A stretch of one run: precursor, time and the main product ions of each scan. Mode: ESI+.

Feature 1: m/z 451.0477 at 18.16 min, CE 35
435.3981 <206>, 432.8618 <967>, 421.1823 <78>, 415.0115 <146>, 414.0523 <68>, 407.0288 <424>, 405.2268 <116>, 396.9310 <57>, 391.8278 <392>, 390.9588 <999>, 376.1647 <79>, 372.7935 <93>, 370.0212 <105>, 361.1171 <337>, 359.0232 <127>, 354.1894 <119>, 353.0596 <112>, 335.7936 <61>, 335.0495 <140>, 332.8960 <100>, 331.0569 <86>, 329.7734 <79>, 322.0126 <347>, 321.3015 <278>, 306.8004 <86>, 300.9732 <132>, 292.1715 <60>, 289.9927 <127>, 287.2834 <118>, 277.2359 <57>, 250.2240 <78>, 245.0216 <255>, 234.2629 <93>, 217.2161 <149>, 162.8248 <73>, 150.8439 <98>

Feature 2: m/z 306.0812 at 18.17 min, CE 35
289.0882 <15>, 287.9785 <146>, 271.2180 <12>, 264.7269 <10>, 261.8134 <14>, 260.9624 <21>, 260.0981 <38>, 247.1389 <13>, 243.9851 <20>, 241.8972 <10>, 231.1065 <14>, 204.0410 <13>, 176.9704 <59>, 166.9722 <16>, 151.1410 <12>, 148.9371 <11>, 144.0240 <75>, 142.9530 <20>, 130.0048 <999>, 126.0962 <20>

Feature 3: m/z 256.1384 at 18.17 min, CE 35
239.0471 <124>, 238.0836 <182>, 228.1281 <102>, 224.1766 <11>, 221.0112 <50>, 220.1129 <49>, 215.1439 <12>, 212.1007 <146>, 210.0401 <127>, 196.1166 <60>, 193.9994 <11>, 191.1595 <30>, 177.1015 <10>, 176.0883 <17>, 155.9640 <14>, 155.0375 <72>, 141.8761 <30>, 130.9669 <11>, 130.1370 <91>, 123.9263 <999>, 113.9787 <19>

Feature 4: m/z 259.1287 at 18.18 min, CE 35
241.0035 <14>, 129.9325 <999>, 83.8921 <15>

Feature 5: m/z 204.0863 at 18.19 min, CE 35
186.9723 <327>, 185.9876 <911>, 181.0311 <72>, 176.0270 <46>, 173.0661 <19>, 168.0325 <999>, 163.0204 <97>, 162.0267 <125>, 160.9151 <15>, 158.1351 <71>, 156.0307 <287>, 149.9921 <43>, 148.0736 <20>, 147.1447 <31>, 144.9776 <735>, 144.0404 <207>, 138.0110 <194>, 133.1429 <21>, 132.0514 <10>, 126.9468 <68>, 126.0531 <459>, 121.0005 <11>, 118.0234 <12>, 114.0147 <628>, 110.0130 <16>, 102.0464 <16>, 98.9773 <26>, 98.0340 <23>, 97.0431 <60>, 95.9743 <199>, 84.9222 <153>, 83.9777 <65>, 83.0985 <60>

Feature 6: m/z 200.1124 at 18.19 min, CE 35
183.0108 <315>, 181.9596 <999>, 171.8129 <111>, 170.0237 <65>, 164.1295 <108>, 158.8998 <146>, 154.0197 <152>, 151.9050 <100>, 146.0641 <18>, 144.0152 <37>, 140.1090 <51>, 137.9566 <21>, 136.0545 <50>, 135.0292 <14>, 133.9963 <35>, 129.0870 <16>, 128.0305 <25>, 126.9407 <25>, 125.9921 <44>, 125.0621 <28>, 121.9975 <146>, 113.1024 <17>, 112.0285 <48>, 110.9355 <32>, 110.0427 <16>, 107.8434 <44>, 99.9591 <16>, 97.9591 <21>, 96.9898 <13>, 96.1186 <14>, 94.0696 <13>, 86.0310 <25>, 83.9308 <38>, 82.9100 <19>, 73.9248 <21>, 68.9013 <19>

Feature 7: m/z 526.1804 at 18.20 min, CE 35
508.9963 <120>, 507.9368 <365>, 490.4195 <39>, 480.0239 <55>, 463.7983 <23>, 459.0349 <71>, 436.1721 <146>, 427.9648 <108>, 423.9028 <51>, 405.7830 <47>, 396.9403 <999>, 396.0109 <118>, 379.3267 <47>, 377.3392 <39>, 374.4184 <51>, 368.3124 <55>, 363.9554 <512>, 351.8763 <69>, 350.1736 <187>, 346.0775 <160>, 345.0029 <47>, 336.9214 <265>, 333.7680 <54>, 332.2504 <55>, 308.3078 <75>, 244.0277 <43>, 184.1188 <47>, 182.0031 <112>

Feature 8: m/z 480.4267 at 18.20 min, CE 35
463.4686 <17>, 462.8340 <34>, 461.7985 <139>, 449.9596 <30>, 436.0399 <46>, 434.1293 <28>, 426.2966 <15>, 392.0529 <42>, 391.0928 <35>, 390.1545 <20>, 389.2331 <31>, 381.9694 <103>, 376.1263 <42>, 363.8756 <20>, 361.8121 <27>, 361.1734 <16>, 360.2530 <32>, 352.0059 <16>, 351.0193 <999>, 346.2083 <37>, 335.8475 <17>, 333.1646 <27>, 331.9459 <55>, 318.1422 <89>, 306.9360 <52>, 304.9919 <15>, 304.1312 <54>, 288.0741 <14>, 277.2767 <18>, 227.9179 <30>, 186.9865 <24>, 182.1971 <13>, 171.1977 <21>

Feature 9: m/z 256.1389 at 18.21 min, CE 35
244.0544 <11>, 239.1456 <38>, 238.0688 <256>, 229.0708 <19>, 228.1467 <110>, 221.2179 <13>, 220.1136 <26>, 218.1113 <11>, 212.0761 <120>, 210.0923 <131>, 202.1337 <10>, 196.0328 <60>, 194.0946 <19>, 192.0644 <19>, 191.1427 <19>, 176.8793 <20>, 171.1444 <11>, 166.1940 <13>, 162.1681 <18>, 155.9226 <18>, 155.1463 <59>, 153.9707 <16>, 129.8813 <117>, 127.0539 <12>, 123.9398 <999>, 113.9517 <12>, 97.0755 <23>, 87.8641 <14>

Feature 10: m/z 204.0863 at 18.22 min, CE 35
190.1271 <13>, 188.9844 <35>, 187.0656 <361>, 186.0209 <825>, 181.0961 <65>, 175.9639 <72>, 174.0603 <24>, 173.1635 <25>, 169.1279 <39>, 168.0503 <987>, 162.9884 <185>, 161.8863 <99>, 160.0805 <20>, 159.0952 <27>, 158.1448 <109>, 156.0229 <299>, 149.9491 <83>, 148.0346 <14>, 147.1275 <55>, 144.9666 <844>, 143.8875 <320>, 138.0101 <294>, 131.8791 <15>, 127.0368 <111>, 125.9838 <500>, 121.8799 <32>, 113.9491 <634>, 104.8908 <14>, 99.0815 <22>, 96.9171 <70>, 95.9517 <177>, 84.9343 <213>, 83.9440 <42>, 82.8856 <78>, 67.9130 <23>, 59.9254 <999>

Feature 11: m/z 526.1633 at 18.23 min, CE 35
510.0870 <54>, 509.1589 <20>, 508.4951 <40>, 507.7834 <211>, 485.2230 <33>, 480.1154 <115>, 461.0440 <33>, 428.4199 <85>, 396.9480 <999>, 391.9877 <96>, 363.8802 <145>, 350.1996 <143>, 346.1369 <46>, 336.8947 <95>, 335.9999 <35>, 335.2109 <90>, 334.0082 <66>, 316.3089 <34>, 306.9681 <60>, 275.9291 <30>, 274.0839 <115>, 200.1032 <41>, 182.0758 <73>

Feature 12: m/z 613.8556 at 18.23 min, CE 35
597.4864 <435>, 596.2131 <393>, 559.9005 <861>, 479.9526 <333>, 463.3736 <330>, 443.1559 <769>, 438.0763 <331>, 434.0866 <639>, 411.1014 <999>, 380.2407 <727>, 358.2190 <466>, 355.6937 <697>

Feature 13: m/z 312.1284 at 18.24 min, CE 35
295.1956 <51>, 294.1328 <70>, 283.9487 <18>, 270.9373 <279>, 270.0441 <32>, 266.1835 <14>, 183.0147 <999>, 164.9374 <83>, 151.1806 <13>, 147.0128 <67>, 130.0007 <98>, 110.9576 <12>

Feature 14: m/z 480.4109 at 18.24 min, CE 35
463.9732 <55>, 463.2020 <27>, 462.0867 <44>, 436.2376 <23>, 433.0192 <19>, 426.3849 <19>, 404.2757 <31>, 400.2669 <26>, 391.1449 <38>, 389.9200 <19>, 386.0898 <67>, 381.8822 <49>, 375.6979 <60>, 368.4249 <26>, 361.8787 <87>, 352.2312 <25>, 351.0699 <999>, 350.1385 <32>, 349.1430 <69>, 347.9319 <32>, 346.0586 <99>, 333.0652 <42>, 330.8307 <55>, 318.9852 <25>, 317.9212 <258>, 307.3155 <40>, 306.2448 <31>, 305.0894 <98>, 243.2238 <61>, 197.0336 <19>, 181.8657 <95>

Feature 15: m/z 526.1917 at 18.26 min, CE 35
508.3271 <84>, 505.6562 <109>, 480.0071 <36>, 428.3176 <149>, 404.8690 <102>, 397.0995 <999>, 396.4025 <229>, 391.8004 <109>, 382.2010 <67>, 364.1076 <460>, 352.0801 <74>, 350.1907 <137>, 346.3000 <52>, 333.9620 <25>, 304.0550 <41>, 281.7771 <83>, 276.9587 <81>, 243.9330 <112>, 183.1139 <70>, 182.2044 <136>

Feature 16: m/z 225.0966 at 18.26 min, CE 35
211.0112 <63>, 209.9340 <22>, 208.9415 <700>, 208.1078 <251>, 207.0411 <999>, 203.9338 <27>, 197.0324 <108>, 189.0598 <120>, 183.9661 <121>, 183.0736 <88>, 180.9605 <53>, 180.0167 <23>, 179.1427 <125>, 177.9624 <14>, 169.0058 <44>, 167.1219 <40>, 166.1850 <13>, 164.9426 <107>, 162.8459 <64>, 161.0809 <64>, 156.0175 <12>, 155.1915 <22>, 146.9602 <130>, 137.0949 <29>, 135.0813 <15>, 127.1431 <31>, 124.9756 <45>, 122.0650 <13>, 121.0575 <28>, 118.8900 <27>, 112.8963 <17>, 108.9884 <22>, 104.8837 <137>, 100.1258 <43>, 86.9274 <21>, 81.0334 <32>

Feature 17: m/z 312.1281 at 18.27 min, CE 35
295.0706 <91>, 294.1176 <50>, 284.2267 <26>, 277.2123 <13>, 270.8473 <262>, 266.1163 <21>, 191.8633 <10>, 182.9629 <999>, 165.0033 <61>, 147.0689 <76>, 130.0196 <94>, 128.9874 <17>

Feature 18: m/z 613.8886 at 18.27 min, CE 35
597.0423 <502>, 595.2478 <352>, 479.5198 <808>, 468.2446 <542>, 422.1007 <266>, 421.2033 <728>, 362.1213 <374>, 357.0417 <999>, 355.0977 <294>, 281.0347 <510>

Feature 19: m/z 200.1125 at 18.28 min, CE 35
183.9558 <16>, 182.9906 <474>, 182.0206 <999>, 172.1376 <151>, 170.0802 <26>, 164.8413 <30>, 164.0200 <115>, 158.9657 <52>, 158.1572 <51>, 156.2002 <53>, 154.9932 <19>, 154.1188 <174>, 152.0577 <61>, 146.1149 <61>, 141.9877 <13>, 140.0778 <71>, 138.0714 <31>, 137.0742 <23>, 136.1681 <107>, 134.0300 <11>, 130.0041 <39>, 128.1079 <24>, 127.0036 <11>, 126.0273 <92>, 122.0586 <144>, 117.0948 <18>, 116.0498 <10>, 112.9989 <11>, 112.1086 <52>, 110.0228 <33>, 101.9639 <14>, 98.9610 <28>, 87.9364 <15>, 83.9299 <66>, 72.1046 <11>, 69.8906 <41>

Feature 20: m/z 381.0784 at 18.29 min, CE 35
371.3243 <118>, 365.1326 <51>, 362.9257 <999>, 362.1611 <54>, 353.1794 <62>, 351.2217 <67>, 348.7911 <37>, 347.0959 <43>, 345.1725 <182>, 337.1768 <120>, 336.0787 <30>, 335.0401 <164>, 321.0083 <147>, 318.9821 <874>, 303.1173 <31>, 290.9106 <274>, 284.7993 <51>, 282.9705 <37>, 278.7062 <28>, 274.9752 <215>, 270.1035 <116>, 261.1636 <149>, 252.2125 <173>, 251.0635 <205>, 249.0345 <27>, 247.1251 <88>, 245.7896 <28>, 234.0007 <37>, 232.9078 <193>, 219.0632 <943>, 213.0260 <52>, 211.9877 <62>, 202.0042 <37>, 201.0405 <933>, 162.9430 <38>, 130.0101 <267>

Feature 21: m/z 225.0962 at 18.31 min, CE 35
216.0847 <19>, 210.8607 <47>, 209.1075 <650>, 208.2666 <358>, 207.0664 <999>, 197.0693 <140>, 195.0811 <20>, 189.0788 <203>, 183.9335 <177>, 182.9309 <108>, 180.9837 <48>, 179.0828 <196>, 177.2076 <17>, 169.1836 <51>, 165.0824 <55>, 163.9193 <23>, 162.9603 <86>, 154.8017 <41>, 151.1413 <48>, 147.0250 <143>, 138.9160 <26>, 137.0419 <36>, 130.1290 <14>, 127.0346 <40>, 123.0373 <43>, 120.8525 <43>, 118.8921 <14>, 113.0062 <23>, 108.8504 <12>, 107.1260 <26>, 104.9523 <72>, 100.0496 <38>, 99.0918 <13>, 94.9449 <30>, 87.0372 <27>, 80.9835 <16>

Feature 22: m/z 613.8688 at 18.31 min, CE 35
597.1228 <92>, 595.0565 <413>, 568.0399 <163>, 539.1095 <301>, 516.1437 <222>, 515.0285 <277>, 484.8256 <295>, 484.0793 <999>, 452.1807 <140>, 451.2458 <312>, 436.3155 <129>, 432.0657 <368>, 409.2252 <331>, 365.3945 <160>, 356.9810 <330>, 355.8641 <266>, 323.2470 <198>

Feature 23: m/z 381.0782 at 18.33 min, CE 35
365.0285 <41>, 363.0194 <999>, 351.0919 <48>, 344.8274 <75>, 338.9958 <52>, 337.1758 <59>, 336.3634 <30>, 335.1238 <97>, 326.2039 <34>, 321.0930 <66>, 319.0638 <690>, 317.2946 <55>, 316.2446 <41>, 314.9607 <44>, 305.3095 <108>, 302.9319 <49>, 301.0650 <94>, 292.2367 <46>, 291.0556 <318>, 289.9133 <80>, 275.2149 <96>, 268.3200 <28>, 261.2322 <56>, 252.2421 <89>, 251.0411 <311>, 245.1927 <35>, 234.1140 <33>, 233.2119 <78>, 219.0504 <721>, 218.0598 <58>, 212.9748 <31>, 203.9696 <33>, 201.0305 <646>, 179.2068 <37>, 130.9121 <47>, 129.9096 <80>

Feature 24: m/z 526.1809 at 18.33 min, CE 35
507.8864 <163>, 485.0217 <101>, 472.3255 <50>, 465.7703 <28>, 463.3900 <75>, 458.8089 <69>, 406.8003 <41>, 398.1705 <77>, 397.0449 <999>, 395.9728 <87>, 392.2429 <181>, 365.0148 <30>, 363.9648 <377>, 350.1787 <20>, 349.1591 <95>, 347.1949 <20>, 346.2604 <31>, 337.2430 <124>, 318.3971 <24>, 316.0353 <85>, 307.0725 <48>, 303.7397 <61>, 292.0900 <53>, 243.9928 <63>, 214.0119 <46>, 181.9963 <338>

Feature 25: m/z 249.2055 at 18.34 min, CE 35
231.9856 <56>, 231.0093 <408>, 220.9735 <19>, 212.8894 <19>, 207.0547 <20>, 205.1013 <17>, 204.0287 <51>, 203.0676 <41>, 193.0643 <43>, 191.0655 <16>, 188.9743 <36>, 186.8604 <16>, 177.1447 <18>, 176.0442 <18>, 174.9061 <66>, 173.0950 <999>, 160.0724 <15>, 159.1254 <13>, 153.1020 <13>, 116.9408 <121>, 114.8560 <267>, 100.9381 <43>, 97.0443 <11>

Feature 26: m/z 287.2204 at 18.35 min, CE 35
269.9804 <282>, 268.9542 <845>, 260.1114 <98>, 259.0856 <205>, 256.9175 <77>, 251.0194 <114>, 245.1158 <88>, 244.1023 <37>, 240.9457 <393>, 228.1227 <50>, 226.9101 <73>, 225.0736 <438>, 222.8048 <189>, 221.7764 <107>, 215.2597 <34>, 211.0739 <111>, 207.9356 <30>, 205.9140 <304>, 203.1728 <999>, 202.2430 <175>, 200.8361 <150>, 199.1868 <111>, 188.8797 <289>, 186.9153 <103>, 186.1180 <34>, 185.1198 <42>, 182.8211 <32>, 181.1126 <34>, 176.9142 <45>, 171.1230 <37>, 170.0308 <39>, 162.9685 <50>, 125.0110 <555>, 123.9032 <270>, 110.8508 <56>, 109.1309 <43>

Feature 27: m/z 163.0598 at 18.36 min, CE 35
160.8344 <18>, 154.8674 <16>, 144.9409 <999>, 144.0759 <13>, 142.0990 <58>, 135.0238 <280>, 133.8325 <16>, 132.0933 <15>, 131.0024 <103>, 126.9562 <60>, 121.9642 <43>, 120.9300 <236>, 118.8467 <75>, 117.0059 <636>, 115.0665 <28>, 108.8675 <120>, 107.0383 <563>, 102.9553 <211>, 101.0399 <17>, 94.8935 <56>, 92.9811 <27>, 91.0899 <50>, 89.0307 <93>, 82.8976 <23>, 61.0357 <69>, 54.9053 <71>

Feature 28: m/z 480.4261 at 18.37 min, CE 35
462.0207 <200>, 456.6693 <31>, 447.4702 <27>, 444.2480 <57>, 435.9598 <38>, 435.2290 <25>, 405.9688 <35>, 394.0465 <95>, 391.9411 <33>, 390.6781 <42>, 383.1799 <40>, 376.1335 <141>, 351.0547 <824>, 340.7788 <78>, 319.1598 <43>, 318.3130 <42>, 307.1323 <123>, 304.2070 <31>, 289.2949 <80>, 276.9896 <60>, 187.2009 <55>, 181.9780 <999>, 165.0184 <240>

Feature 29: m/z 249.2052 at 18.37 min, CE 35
232.1471 <67>, 230.9863 <334>, 221.1791 <19>, 219.0955 <25>, 213.1320 <28>, 205.1518 <10>, 204.0994 <39>, 202.9172 <35>, 193.1168 <29>, 191.0341 <14>, 189.0240 <20>, 187.0121 <11>, 177.1150 <13>, 174.9915 <68>, 172.9403 <999>, 170.9801 <16>, 160.0225 <13>, 132.8786 <14>, 126.8815 <17>, 122.9931 <12>, 116.8963 <114>, 114.9603 <276>, 100.9741 <78>, 96.9866 <14>

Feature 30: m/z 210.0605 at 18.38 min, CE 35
192.8321 <999>, 174.9227 <60>, 163.9491 <21>

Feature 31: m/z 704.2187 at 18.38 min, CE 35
667.8274 <86>, 650.9285 <101>, 632.1898 <57>, 572.3755 <54>, 539.1032 <136>, 538.1346 <61>, 521.0922 <464>, 520.0172 <68>, 504.9139 <84>, 457.4444 <54>, 456.7543 <154>, 450.7263 <229>, 431.2223 <82>, 425.8489 <79>, 381.0410 <89>, 374.9877 <259>, 365.0386 <999>, 364.2950 <278>, 347.2183 <355>, 328.8464 <83>, 321.7640 <73>, 302.8705 <54>, 287.0209 <526>, 281.0845 <75>, 269.1772 <40>, 243.0644 <91>, 241.0101 <25>, 239.1735 <110>, 230.8317 <72>, 219.0886 <304>, 201.0327 <134>

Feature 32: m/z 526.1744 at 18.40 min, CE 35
508.0948 <269>, 482.2918 <66>, 466.3403 <46>, 428.0533 <94>, 424.2252 <80>, 410.0842 <120>, 396.9667 <999>, 363.9962 <298>, 353.0630 <33>, 351.9590 <49>, 349.9622 <332>, 348.8633 <139>, 345.9043 <56>, 342.2046 <88>, 338.1909 <40>, 337.0387 <59>, 335.1845 <55>, 333.9355 <58>, 324.7201 <65>, 320.2098 <79>, 317.9682 <46>, 303.8637 <151>, 277.2468 <178>, 244.1873 <116>, 234.1996 <96>, 182.1134 <348>, 176.9870 <89>

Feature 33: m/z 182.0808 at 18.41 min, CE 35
164.9081 <999>, 135.9639 <234>

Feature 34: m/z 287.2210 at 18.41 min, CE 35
272.0940 <41>, 270.0987 <101>, 269.0544 <999>, 260.2716 <54>, 259.0766 <257>, 257.2274 <28>, 252.1750 <51>, 251.1646 <72>, 245.0527 <106>, 244.0664 <94>, 243.2612 <46>, 240.9194 <401>, 229.2844 <39>, 227.0256 <61>, 225.9197 <36>, 224.9341 <537>, 222.9657 <130>, 214.1678 <39>, 213.2472 <68>, 203.1624 <542>, 201.0799 <38>, 200.1378 <77>, 199.1865 <56>, 196.9799 <64>, 190.8337 <62>, 188.0912 <41>, 187.0582 <156>, 186.0928 <39>, 176.9367 <41>, 175.0098 <101>, 160.9372 <74>, 157.0462 <35>, 145.0992 <61>, 137.0891 <60>, 124.9256 <405>, 123.8516 <346>

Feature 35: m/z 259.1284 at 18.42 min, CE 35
241.1004 <12>, 129.9050 <999>, 84.0008 <14>

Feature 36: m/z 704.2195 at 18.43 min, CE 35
668.6501 <153>, 665.8757 <49>, 650.9410 <46>, 649.9693 <62>, 632.8893 <71>, 632.2518 <122>, 599.9301 <62>, 579.2560 <33>, 573.6071 <52>, 539.9523 <74>, 528.3221 <122>, 522.4935 <40>, 521.3077 <82>, 520.5997 <315>, 504.6818 <89>, 503.5819 <42>, 502.5352 <104>, 500.2075 <52>, 474.5309 <36>, 457.2877 <64>, 456.5034 <75>, 450.9401 <263>, 431.1309 <49>, 397.1215 <23>, 374.7855 <100>, 364.7949 <999>, 347.0212 <118>, 328.9349 <212>, 287.0965 <427>, 256.8968 <82>, 243.2559 <71>, 222.9605 <159>, 218.9764 <915>, 208.9320 <41>

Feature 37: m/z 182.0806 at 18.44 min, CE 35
164.9329 <999>, 135.9965 <251>

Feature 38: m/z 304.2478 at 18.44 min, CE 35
289.0233 <11>, 287.0120 <178>, 286.1844 <999>, 275.8989 <29>, 272.0942 <17>, 262.7604 <29>, 258.9546 <20>, 257.9148 <100>, 246.9085 <19>, 245.0561 <19>, 242.1050 <15>, 232.2107 <24>, 224.9347 <13>, 223.0990 <14>, 218.1659 <14>, 205.9967 <14>, 203.1605 <15>, 183.0215 <23>, 175.0549 <17>, 129.9940 <112>, 110.9247 <18>

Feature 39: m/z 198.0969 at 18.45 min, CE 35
189.0007 <43>, 181.0073 <152>, 180.0000 <769>, 169.9045 <136>, 168.0717 <56>, 163.0884 <247>, 156.8638 <65>, 156.0364 <134>, 153.9805 <44>, 152.0443 <84>, 142.0595 <72>, 139.0536 <80>, 138.1230 <37>, 134.9418 <146>, 127.9236 <407>, 125.0648 <302>, 124.0777 <92>, 123.1541 <75>, 121.0271 <589>, 114.0366 <279>, 111.0227 <423>, 109.0342 <126>, 106.9645 <513>, 99.9569 <283>, 96.9361 <999>, 94.9405 <408>, 92.9912 <432>, 85.9797 <143>, 84.9020 <94>, 82.9015 <977>, 81.0206 <443>, 79.0135 <194>, 72.0314 <187>, 71.1030 <112>, 70.0535 <73>, 67.0367 <73>

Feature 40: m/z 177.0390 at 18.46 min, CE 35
158.9554 <45>, 149.0435 <14>, 140.9455 <999>, 128.9894 <70>, 94.9233 <49>

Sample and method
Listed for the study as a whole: Petroselinum crispum, blank sample
Acquired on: LTQ-FT (Thermo Fisher Scientific)
Run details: treatment: greenhouse grown; organism: Petroselinum crispum; tissue: shoot; cultivar: Paramount
Study: LC-MS analysis of parsley
